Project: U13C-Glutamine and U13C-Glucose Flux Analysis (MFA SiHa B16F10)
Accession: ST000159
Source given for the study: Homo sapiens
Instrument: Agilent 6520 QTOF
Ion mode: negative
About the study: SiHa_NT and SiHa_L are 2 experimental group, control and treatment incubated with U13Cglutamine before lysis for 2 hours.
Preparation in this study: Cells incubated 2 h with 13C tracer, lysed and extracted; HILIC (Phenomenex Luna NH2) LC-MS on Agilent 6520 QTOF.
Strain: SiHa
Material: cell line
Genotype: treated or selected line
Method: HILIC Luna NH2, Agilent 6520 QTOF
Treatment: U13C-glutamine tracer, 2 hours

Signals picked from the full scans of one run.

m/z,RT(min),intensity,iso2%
291.116,8.64,6.8e3,-
318.130,8.64,3.3e3,-
814.557,8.69,3.4e3,24
788.543,8.89,3.1e4,-
790.550,9.06,4.8e3,-
210.033,9.31,5.2e3,-
114.057,9.36,3.8e3,-
145.061,9.43,3.6e4,-
208.037,9.43,1.2e4,-
150.078,9.44,4.3e5,-
152.082,9.44,3.2e3,-
127.050,9.44,3.2e3,-
149.074,9.46,1.5e4,-
151.077,9.46,5.1e3,-
132.067,9.51,3.1e4,-
133.051,9.54,1.1e4,-
441.132,9.64,7.9e3,-
261.055,9.64,5.8e3,-
367.243,9.64,4.7e3,-
247.040,9.66,2.1e4,-
345.089,9.66,4.9e3,54
443.131,9.66,3.5e3,-
215.033,9.68,5.0e3,-
249.037,9.69,8.6e3,-
955.971,9.71,2.2e4,36
258.920,9.71,6.8e3,15
248.043,9.71,3.3e3,-
330.918,9.73,3.5e3,-
274.051,9.74,4.7e3,-
216.068,9.76,4.8e3,-
325.030,9.76,4.6e3,-
202.052,9.78,1.7e4,-
201.060,9.79,4.0e3,-
309.082,9.79,3.5e3,-
298.989,9.81,5.6e3,-
263.162,9.81,4.5e3,-
115.021,9.83,4.7e3,-
187.041,9.84,6.6e4,-
186.045,9.84,1.6e4,-
270.975,9.86,9.6e3,-
288.986,9.86,6.9e3,9
221.013,9.88,1.1e4,-
405.070,9.88,3.3e3,-
160.061,9.98,3.5e3,-
189.040,9.99,5.9e3,-
438.164,10.09,8.9e3,-
322.077,10.14,2.1e4,-
321.081,10.14,5.6e3,-
254.080,10.16,1.8e4,38
218.103,10.18,3.3e5,2
437.212,10.18,1.7e4,-
88.041,10.18,4.2e3,-
445.199,10.18,4.0e3,-
452.176,10.18,3.8e3,-
146.081,10.19,1.6e4,-
155.064,10.21,4.3e3,-
400.054,10.23,5.2e3,-
154.062,10.26,4.1e4,-
133.052,10.36,2.3e4,-
128.035,10.36,1.2e4,-
372.108,10.36,5.1e3,-
152.995,10.38,2.0e4,-
214.048,10.41,1.7e4,-
176.045,10.44,6.5e3,-
146.046,10.61,2.0e4,-
207.069,10.61,1.2e4,-
287.142,10.69,4.0e3,-
175.043,10.73,2.8e4,-
211.000,10.81,3.8e3,-
193.054,10.81,3.2e3,-
154.947,10.84,1.9e4,-
208.934,10.96,4.8e3,-
136.937,10.97,5.4e3,-
135.030,11.02,1.3e4,-
292.891,11.09,3.9e3,-
286.912,11.11,3.3e3,-
232.925,11.14,9.0e3,-
273.128,11.26,1.2e4,-
156.951,11.41,3.2e3,-
188.939,11.49,5.2e3,-
116.964,11.54,4.5e3,-
276.942,11.77,4.7e3,-
358.937,11.81,5.0e3,-
247.037,11.86,3.8e3,-
127.001,11.89,3.5e3,-
142.020,11.92,6.3e3,-
245.043,11.94,1.1e4,-
427.016,11.94,3.7e3,-
358.943,11.97,5.4e3,-
387.026,12.01,9.5e3,-
305.023,12.02,1.3e4,-
195.052,12.04,8.0e3,-
340.990,12.06,3.3e3,-
59.015,12.09,2.6e4,-
263.011,12.09,4.1e3,-
469.028,12.09,3.3e3,-
141.017,12.11,1.1e5,-
328.984,12.11,1.0e4,-
280.969,12.11,3.3e3,-
405.157,12.12,3.4e3,-
492.990,12.12,3.3e3,-
345.015,12.14,9.3e3,-
410.987,12.14,7.8e3,-
440.936,12.14,4.0e3,-
223.020,12.16,8.0e3,-
151.026,12.17,7.3e3,-
181.009,12.19,3.8e3,-
358.938,12.21,4.9e3,-
368.976,12.24,4.0e3,-
173.105,12.34,5.9e3,-
176.984,12.46,1.9e4,-
286.973,12.49,5.0e3,-
246.981,12.51,1.1e4,-
198.965,12.54,5.3e3,-
204.970,12.54,3.7e3,-
254.960,12.66,6.7e3,-
228.932,13.21,4.4e3,-
294.903,13.22,6.3e3,-
188.939,13.24,1.1e4,-
122.968,13.24,3.8e3,-
194.940,13.26,5.7e3,-
167.021,13.26,3.9e3,-
276.941,13.26,3.5e3,-
156.953,13.29,4.8e3,-
333.060,13.32,5.4e3,-
259.978,13.46,3.2e3,-
145.099,13.51,6.7e3,-
154.014,13.56,1.6e4,-
158.027,13.56,1.2e4,-
135.042,13.61,9.7e3,-
287.052,13.61,7.6e3,-
115.006,13.61,3.6e3,-
295.078,13.61,3.5e3,-
132.032,13.62,7.9e4,-
136.046,13.62,5.0e4,2
291.065,13.62,9.5e3,-
350.048,13.62,5.5e3,-
335.029,13.62,3.2e3,-
134.039,13.64,1.2e4,-
328.065,13.66,6.9e3,29
345.031,13.66,4.5e3,-
354.061,13.66,3.4e3,-
301.067,13.67,1.1e4,-
332.078,13.67,4.8e3,-
323.050,13.69,5.4e3,-
304.077,13.69,4.5e3,-
306.084,13.71,1.5e4,-
305.081,13.71,7.5e3,-
327.063,13.71,3.6e3,-
310.097,13.72,8.7e3,-
308.091,13.72,3.7e3,-
323.107,13.77,8.3e3,-
342.080,13.79,1.7e4,11
347.097,13.79,1.0e4,-
325.115,13.81,1.9e4,-
315.082,13.81,1.4e4,15
150.060,13.81,8.1e3,-
369.079,13.81,7.8e3,-
337.063,13.81,7.6e3,16
345.088,13.81,4.9e3,-
131.047,13.81,4.2e3,-
533.096,13.81,3.4e3,23
151.064,13.82,1.9e5,-
146.047,13.82,1.4e5,6
149.057,13.82,3.4e4,-
320.099,13.82,3.3e4,9
173.045,13.82,3.2e4,-
168.029,13.82,2.5e4,-
133.052,13.82,2.3e4,-
128.036,13.82,1.7e4,8
318.092,13.82,6.3e3,-
359.046,13.82,5.2e3,-
538.114,13.82,4.0e3,-
340.074,13.82,3.6e3,-
364.062,13.84,1.2e4,-
171.039,13.84,6.0e3,-
208.021,13.87,3.6e3,-
279.010,13.96,3.9e3,-
213.037,13.99,4.1e3,-
540.054,14.02,1.5e4,5
662.101,14.04,9.0e3,-
221.061,14.09,4.4e3,-
562.035,14.11,6.6e3,7
122.969,14.19,5.5e3,-
116.964,14.22,7.1e3,-
254.960,14.24,3.2e3,-
188.940,14.27,8.4e3,-
156.951,14.42,4.7e3,-
242.081,14.71,2.7e4,-
521.080,14.71,5.3e3,-
95.963,14.71,3.3e3,-
168.044,14.72,3.1e4,-
278.047,14.72,1.3e4,-
244.059,14.72,8.4e3,-
122.984,14.72,7.7e3,-
182.059,14.74,1.3e4,-
96.971,14.74,1.3e4,-
78.961,14.74,6.2e3,-
461.113,14.74,4.1e3,-
483.095,14.74,3.6e3,-
